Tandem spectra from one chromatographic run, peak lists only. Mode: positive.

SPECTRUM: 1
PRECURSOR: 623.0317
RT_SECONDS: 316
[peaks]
289.932 [7]
331.944 [14]
351.950 [9]
393.963 [25]
413.971 [14]
415.966 [13]
455.984 [20]
457.979 [6]
475.990 [24]
477.985 [38]
540.004 [100]
541.008 [10]
558.015 [27]
623.032 [86]

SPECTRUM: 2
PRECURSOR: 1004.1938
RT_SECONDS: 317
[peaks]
147.090 [4]
150.983 [7]
212.087 [16]
230.061 [5]
247.091 [6]
310.095 [4]
327.114 [9]
344.147 [100]
345.151 [18]
509.170 [5]
644.247 [4]
936.669 [6]
1004.206 [8]

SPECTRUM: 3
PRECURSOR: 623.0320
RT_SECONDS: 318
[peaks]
289.930 [7]
331.945 [14]
351.951 [8]
393.964 [25]
413.971 [17]
415.966 [14]
455.984 [20]
457.978 [7]
475.989 [24]
477.985 [37]
540.004 [100]
541.005 [9]
558.015 [34]
623.031 [89]

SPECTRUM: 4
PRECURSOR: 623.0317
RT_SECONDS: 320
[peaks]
289.932 [8]
331.943 [9]
351.951 [11]
393.964 [24]
413.971 [16]
415.966 [15]
455.983 [21]
457.980 [6]
475.991 [22]
477.985 [37]
540.004 [100]
541.006 [9]
558.015 [35]
623.032 [88]

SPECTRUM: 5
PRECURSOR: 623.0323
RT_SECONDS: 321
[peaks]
289.931 [8]
331.943 [14]
351.951 [10]
393.964 [25]
413.971 [16]
415.966 [16]
455.983 [22]
457.980 [6]
475.990 [22]
477.986 [39]
540.003 [100]
541.006 [10]
558.015 [34]
623.031 [96]

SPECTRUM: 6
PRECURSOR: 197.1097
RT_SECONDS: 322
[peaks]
70.030 [40]
72.046 [18]
98.029 [45]
100.043 [10]
111.994 [5]
124.085 [30]
126.051 [5]
141.112 [17]
153.041 [15]
154.050 [100]
155.054 [8]
169.111 [15]
180.077 [6]
197.110 [31]

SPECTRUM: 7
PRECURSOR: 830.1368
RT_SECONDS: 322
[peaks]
86.063 [13]
129.076 [70]
231.063 [27]
346.100 [36]
376.212 [14]
417.176 [16]
445.169 [42]
537.486 [100]
538.487 [25]
558.252 [14]
583.382 [13]
651.349 [13]
766.370 [13]
830.145 [44]

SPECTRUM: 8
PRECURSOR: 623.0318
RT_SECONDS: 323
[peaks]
289.932 [7]
331.944 [14]
351.950 [8]
393.964 [24]
413.972 [12]
415.967 [14]
455.983 [19]
457.980 [6]
475.989 [21]
477.985 [36]
540.004 [100]
541.005 [9]
558.015 [32]
623.031 [85]

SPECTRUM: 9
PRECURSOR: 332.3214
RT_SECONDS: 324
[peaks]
91.023 [91]
92.025 [6]
130.976 [3]
240.253 [100]
241.255 [16]
242.260 [3]
332.321 [94]

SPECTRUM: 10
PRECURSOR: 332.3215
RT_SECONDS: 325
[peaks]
91.022 [89]
92.027 [7]
240.253 [100]
241.255 [21]
332.320 [83]

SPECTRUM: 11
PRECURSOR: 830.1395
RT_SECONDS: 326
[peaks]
129.076 [38]
231.064 [30]
258.128 [14]
275.160 [10]
346.098 [44]
376.213 [18]
417.177 [12]
445.169 [33]
446.170 [11]
537.487 [100]
538.491 [32]
558.254 [24]
589.833 [10]
830.136 [32]

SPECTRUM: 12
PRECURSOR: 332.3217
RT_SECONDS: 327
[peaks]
91.022 [79]
92.026 [7]
148.991 [2]
240.252 [100]
241.257 [22]
332.321 [84]

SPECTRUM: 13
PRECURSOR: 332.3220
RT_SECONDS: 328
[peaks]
58.033 [3]
91.023 [74]
167.002 [4]
240.254 [83]
241.255 [12]
332.321 [100]

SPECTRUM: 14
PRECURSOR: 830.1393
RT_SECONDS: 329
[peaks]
86.063 [21]
129.077 [56]
231.064 [14]
258.128 [17]
346.098 [55]
376.216 [19]
417.172 [19]
445.170 [61]
446.173 [16]
537.485 [100]
538.492 [39]
558.262 [20]
766.372 [20]
830.140 [67]

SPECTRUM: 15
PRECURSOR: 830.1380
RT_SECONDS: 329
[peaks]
86.064 [15]
129.076 [60]
229.103 [15]
231.064 [35]
257.148 [17]
258.132 [20]
346.098 [69]
347.102 [17]
417.174 [23]
445.171 [49]
537.484 [100]
538.492 [27]
558.257 [30]
830.142 [46]

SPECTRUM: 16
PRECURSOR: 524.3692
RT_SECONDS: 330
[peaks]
86.063 [6]
104.079 [29]
130.977 [6]
184.053 [100]
185.054 [8]
258.096 [5]
437.205 [6]
506.358 [9]
524.372 [14]

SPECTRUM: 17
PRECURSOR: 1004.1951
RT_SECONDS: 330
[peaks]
212.086 [12]
230.062 [5]
247.087 [8]
326.135 [5]
327.118 [10]
344.149 [100]
345.154 [6]
362.088 [6]
509.169 [5]
530.211 [6]
608.228 [6]
644.277 [6]

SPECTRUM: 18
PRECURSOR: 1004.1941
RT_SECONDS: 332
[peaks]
212.085 [25]
247.088 [7]
327.121 [17]
344.146 [100]
345.149 [15]
362.093 [6]
444.237 [5]
509.159 [7]
1004.199 [14]

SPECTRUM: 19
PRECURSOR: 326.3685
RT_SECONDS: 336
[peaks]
184.186 [3]
186.201 [24]
187.206 [4]
326.368 [100]

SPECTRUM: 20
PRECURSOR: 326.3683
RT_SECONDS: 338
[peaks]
184.185 [3]
186.202 [27]
187.205 [4]
326.368 [100]

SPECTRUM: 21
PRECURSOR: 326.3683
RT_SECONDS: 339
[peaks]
184.187 [3]
186.202 [27]
187.205 [3]
326.368 [100]

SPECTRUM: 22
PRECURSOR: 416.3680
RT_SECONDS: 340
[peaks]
88.041 [3]
114.063 [19]
119.058 [3]
132.076 [100]
133.081 [9]
150.089 [12]
311.283 [93]
312.287 [33]
313.292 [6]
416.367 [20]

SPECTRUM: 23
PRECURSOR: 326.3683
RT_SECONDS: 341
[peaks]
184.187 [3]
186.202 [30]
187.205 [4]
326.368 [100]

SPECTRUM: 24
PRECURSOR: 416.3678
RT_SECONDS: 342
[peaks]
88.044 [5]
114.062 [10]
119.057 [5]
132.075 [79]
150.092 [7]
251.032 [9]
311.284 [100]
312.287 [26]
416.370 [24]

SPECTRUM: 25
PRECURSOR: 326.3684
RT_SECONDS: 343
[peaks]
184.186 [2]
185.187 [1]
186.201 [24]
187.204 [4]
326.368 [100]

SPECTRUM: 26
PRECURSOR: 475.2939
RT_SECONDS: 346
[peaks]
147.094 [3]
251.032 [100]
252.037 [8]
307.098 [86]
308.102 [19]
311.283 [2]
325.110 [3]
363.163 [55]
364.168 [21]
419.228 [7]

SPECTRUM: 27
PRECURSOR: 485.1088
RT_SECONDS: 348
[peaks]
485.108 [100]

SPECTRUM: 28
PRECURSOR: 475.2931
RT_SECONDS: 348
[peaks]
251.032 [92]
252.032 [10]
253.038 [6]
299.049 [4]
307.099 [92]
308.103 [25]
309.108 [6]
325.106 [4]
363.164 [100]
364.167 [20]
365.169 [5]
419.231 [5]
420.229 [5]

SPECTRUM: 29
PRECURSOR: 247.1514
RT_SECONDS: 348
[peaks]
70.031 [6]
98.028 [6]
103.022 [5]
107.032 [7]
120.052 [23]
124.060 [100]
148.064 [14]
154.052 [25]
165.092 [8]

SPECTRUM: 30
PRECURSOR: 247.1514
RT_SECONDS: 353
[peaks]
70.031 [8]
98.028 [9]
120.053 [22]
121.056 [8]
124.059 [100]
125.062 [6]
126.014 [5]
148.063 [34]
154.049 [23]
172.088 [7]

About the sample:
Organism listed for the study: Skin microbe isolates
Acquired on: impact HD
Extract: SPE HLB, 100% MeOH elution
Material: culture extract of skin isolate
Medium: TSB
Setting: human skin isolate
Study: Human Skin Microbiome Isolates
